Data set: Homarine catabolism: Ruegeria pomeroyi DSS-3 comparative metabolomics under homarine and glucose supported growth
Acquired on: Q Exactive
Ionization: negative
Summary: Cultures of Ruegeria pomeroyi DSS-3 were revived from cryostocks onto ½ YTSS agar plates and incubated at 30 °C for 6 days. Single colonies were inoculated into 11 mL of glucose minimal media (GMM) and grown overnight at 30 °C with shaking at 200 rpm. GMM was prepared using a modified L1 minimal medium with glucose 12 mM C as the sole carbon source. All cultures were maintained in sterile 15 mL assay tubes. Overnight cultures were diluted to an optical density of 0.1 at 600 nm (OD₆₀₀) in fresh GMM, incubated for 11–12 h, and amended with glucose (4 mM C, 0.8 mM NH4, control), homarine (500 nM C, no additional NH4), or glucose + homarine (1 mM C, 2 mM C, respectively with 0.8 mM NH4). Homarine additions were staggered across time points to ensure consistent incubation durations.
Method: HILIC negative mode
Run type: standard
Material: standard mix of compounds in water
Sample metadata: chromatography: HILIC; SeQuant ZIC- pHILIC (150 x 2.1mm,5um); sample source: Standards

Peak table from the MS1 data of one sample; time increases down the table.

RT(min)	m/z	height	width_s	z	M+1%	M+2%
2.09	69.008	6.1e4	6	-	-	-
2.09	152.046	5.9e4	22	-	-	-
2.09	135.055	5.7e4	8	-	-	-
2.09	84.019	5.5e4	5	-	-	-
2.09	164.046	5.5e4	15	-	-	-
2.09	138.030	4.7e4	10	-	-	-
2.09	84.027	4.7e4	10	-	-	-
2.09	80.916	4.4e4	23	-	-	-
2.09	104.024	4.4e4	7	-	-	-
2.09	258.921	4.4e4	12	-	-	-
2.09	120.019	4.1e4	8	-	-	-
2.09	140.045	3.8e4	9	-	-	-
2.11	150.066	1.8e5	13	-	-	-
2.11	171.067	1.8e5	15	-	-	-
2.11	90.009	1.1e5	22	-	-	-
2.11	107.037	5.2e4	10	-	-	-
2.11	139.050	4.3e4	9	-	-	-
2.14	237.124	4.0e5	130	-	-	-
2.14	173.957	1.0e5	18	-	-	-
2.14	112.014	7.0e4	18	-	-	-
2.14	313.931	6.1e4	18	-	-	-
2.14	135.970	4.4e4	25	-	-	-
2.14	171.102	4.4e4	20	-	-	-
2.14	128.009	3.8e4	11	-	-	-
2.16	241.073	1.6e5	7	-	-	-
2.16	235.953	1.0e5	7	-	-	-
2.16	95.975	6.2e4	5	-	-	-
2.17	292.891	4.5e4	17	-	-	-
2.19	152.996	4.3e5	5	-	-	-
2.19	147.067	2.0e5	7	-	-	-
2.19	159.067	2.0e5	7	-	-	-
2.19	154.994	1.7e5	4	-	-	-
2.19	144.056	1.4e5	11	-	-	-
2.19	334.114	1.3e5	5	-	-	-
2.19	194.939	9.0e4	19	-	-	-
2.19	310.902	5.5e4	18	-	-	-
2.19	108.038	4.4e4	10	-	-	-
2.19	135.030	4.3e4	10	-	-	-
2.21	202.072	3.5e5	4	-	-	-
2.21	89.023	8.9e4	15	-	-	-
2.22	74.990	2.9e5	6	-	-	-
2.22	92.020	1.1e5	4	-	-	-
2.24	61.017	4.0e5	7	-	-	-
2.24	182.012	3.7e5	4	-	-	-
2.24	93.033	1.7e5	87	-	-	-
2.24	129.055	1.5e5	4	-	-	-
2.24	61.998	1.4e5	28	-	-	-
2.24	112.039	1.3e5	6	-	-	-
2.24	141.001	1.3e5	7	-	-	-
2.24	166.048	1.2e5	4	-	-	-
2.24	226.945	1.1e5	5	-	-	-
2.24	93.000	1.0e5	6	-	-	-
2.24	76.011	7.3e4	12	-	-	-
2.25	269.013	3.1e5	4	-	-	-
2.25	86.024	2.8e5	158	-	-	-
2.25	61.017	2.7e5	10	-	-	-
2.25	243.992	2.0e5	4	-	-	-
2.25	138.019	1.6e5	9	-	-	-
2.25	81.952	1.6e5	4	-	-	-
2.25	84.008	1.5e5	7	-	-	-
2.25	102.055	1.5e5	84	-	-	-
2.25	334.100	1.3e5	5	-	-	-
2.25	123.942	1.1e5	4	-	-	-
2.25	115.039	9.2e4	22	-	-	-
2.25	188.092	7.6e4	16	-	-	-
2.25	61.026	7.2e4	15	-	-	-
2.27	96.976	3.8e5	76	-	-	-
2.27	188.056	3.7e5	5	-	-	-
2.27	85.028	3.5e5	9	-	-	-
2.27	318.032	1.0e5	7	-	-	-
2.27	117.091	9.7e4	9	-	-	-
2.27	297.977	8.9e4	6	-	-	-
2.29	201.087	4.2e5	6	-	-	-
2.29	374.954	2.4e5	7	1	21	-
2.29	298.974	8.1e4	4	-	-	-
2.30	179.997	7.9e4	28	-	-	-
2.30	234.872	6.5e4	12	-	-	-
2.30	238.870	5.4e4	13	-	-	-
2.30	452.932	5.0e4	8	-	-	-
2.30	85.998	4.7e4	38	-	-	-
2.30	123.901	4.6e4	17	-	-	-
2.33	235.953	1.2e5	30	-	-	-
2.33	333.062	5.7e4	14	-	-	-
2.33	82.960	4.8e4	11	-	-	-
2.33	103.039	4.4e4	11	-	-	-
2.35	87.008	4.6e4	14	-	-	-
2.37	169.097	9.6e4	37	-	-	-
2.37	107.037	5.0e4	7	-	-	-
2.37	156.894	4.3e4	11	-	-	-
2.37	128.009	4.3e4	17	-	-	-
2.37	113.034	4.2e4	8	-	-	-
2.38	237.871	6.9e4	9	-	-	-
2.38	61.026	3.8e4	13	-	-	-
2.40	147.067	1.4e5	5	-	-	-
2.40	177.077	9.0e4	8	-	-	-
2.40	108.019	8.5e4	8	-	-	-
2.40	133.040	5.0e4	9	-	-	-
2.40	135.030	4.9e4	5	-	-	-
2.40	135.055	4.1e4	6	-	-	-
2.40	226.940	4.1e4	10	-	-	-
2.41	136.051	1.9e5	7	-	-	-
2.41	157.051	1.5e5	7	-	-	-
2.41	66.009	1.3e5	7	-	-	-
2.41	61.002	1.2e5	7	-	-	-
2.41	181.050	5.0e4	12	-	-	-
2.41	126.030	4.8e4	18	-	-	-
2.41	350.861	3.8e4	10	-	-	-
2.43	71.013	4.2e4	10	-	-	-
2.44	153.981	2.7e5	16	-	-	-
2.44	169.013	7.7e4	10	-	-	-
2.44	170.996	5.9e4	58	-	-	-
2.44	135.970	5.1e4	9	-	-	-
2.46	273.883	3.9e4	14	-	-	-
2.48	61.017	1.6e5	5	-	-	-
2.48	166.998	1.1e5	14	-	-	-
2.49	233.924	5.4e4	17	-	-	-
2.51	96.976	4.5e5	16	-	-	-
2.51	78.918	5.0e4	16	-	-	-
2.52	164.034	5.2e4	25	-	-	-
2.52	146.024	4.2e4	15	-	-	-
2.54	196.903	4.0e4	34	-	-	-
2.56	161.046	5.8e4	24	-	-	-
2.57	96.984	1.2e5	37	-	-	-
2.57	155.946	6.3e4	54	-	-	-
2.60	98.035	5.4e4	30	-	-	-
2.60	123.066	5.4e4	10	-	-	-
2.60	184.062	5.1e4	9	-	-	-
2.62	156.943	4.9e4	36	-	-	-
2.63	164.046	6.5e4	18	-	-	-
2.63	84.027	5.0e4	9	-	-	-
2.63	92.032	4.4e4	7	-	-	-
2.63	110.043	4.1e4	12	-	-	-
2.67	61.017	2.6e5	10	-	-	-
2.67	232.924	2.1e5	55	-	-	-
2.67	292.891	9.8e4	23	-	-	-
2.67	226.935	4.4e4	8	-	-	-
2.67	152.033	4.3e4	25	-	-	-
2.67	115.002	3.7e4	21	-	-	-
2.68	134.046	3.7e4	24	-	-	-
2.70	208.934	6.1e4	61	-	-	-
2.70	127.050	5.8e4	44	-	-	-
2.70	248.080	5.1e4	13	-	-	-
2.71	173.957	1.6e5	60	-	-	-
2.71	272.883	1.4e5	45	-	-	-
2.71	313.931	8.5e4	22	-	-	-
2.71	437.087	8.1e4	17	-	-	-
2.71	85.039	4.4e4	21	-	-	-
2.76	76.987	6.3e4	6	-	-	-
2.78	61.017	1.7e5	11	-	-	-
2.78	233.924	3.8e4	6	-	-	-
2.79	311.902	5.0e4	9	-	-	-
2.79	135.055	4.6e4	17	-	-	-
2.79	61.027	4.2e4	4	-	-	-
2.81	107.043	3.8e5	6	-	-	-
2.81	130.040	2.9e5	8	-	-	-
2.81	148.051	2.1e5	8	-	-	-
2.81	131.035	2.0e5	11	-	-	-
2.81	186.078	1.6e5	5	-	-	-
2.81	122.035	1.5e5	16	-	-	-
2.81	96.055	1.3e5	8	-	-	-
2.81	189.077	1.1e5	7	-	-	-
2.81	123.067	1.0e5	8	-	-	-
2.81	135.066	1.0e5	5	-	-	-
2.81	108.019	9.2e4	22	-	-	-
2.81	202.073	6.9e4	40	-	-	-
2.81	191.093	5.9e4	7	-	-	-
2.81	112.039	5.8e4	10	-	-	-
2.81	84.019	5.8e4	6	-	-	-
2.81	183.067	5.6e4	14	-	-	-
2.81	184.062	5.5e4	6	-	-	-
2.81	135.030	5.3e4	25	-	-	-
2.81	133.059	5.3e4	23	-	-	-
2.81	61.026	4.6e4	11	-	-	-
2.81	133.040	4.5e4	14	-	-	-
2.81	104.024	4.5e4	22	-	-	-
2.81	158.046	4.4e4	7	-	-	-
2.81	119.024	4.4e4	20	-	-	-
2.81	164.082	4.4e4	12	-	-	-
2.81	188.057	4.1e4	4	-	-	-
2.81	157.011	4.0e4	9	-	-	-
2.81	116.034	3.9e4	11	-	-	-
2.82	121.040	2.6e5	21	-	-	-
2.82	163.062	2.4e5	9	-	-	-
2.82	159.067	1.7e5	6	-	-	-
2.82	173.082	1.0e5	5	-	-	-
2.82	94.029	5.9e4	25	-	-	-
2.82	123.019	5.0e4	24	-	-	-
2.82	71.013	4.5e4	6	-	-	-
2.84	152.038	7.0e4	15	-	-	-
2.84	258.921	4.1e4	18	-	-	-
2.87	192.911	4.8e4	52	-	-	-
2.87	123.944	4.0e4	34	-	-	-
2.88	131.053	1.6e5	74	-	-	-
2.88	136.990	1.5e5	17	-	-	-
2.88	174.954	1.2e5	58	-	-	-
2.90	238.128	5.7e4	53	-	-	-
2.90	339.200	4.7e4	36	-	-	-
2.92	66.008	1.9e5	16	-	-	-
2.92	61.037	4.3e4	8	-	-	-
2.93	195.905	1.4e5	47	-	-	-
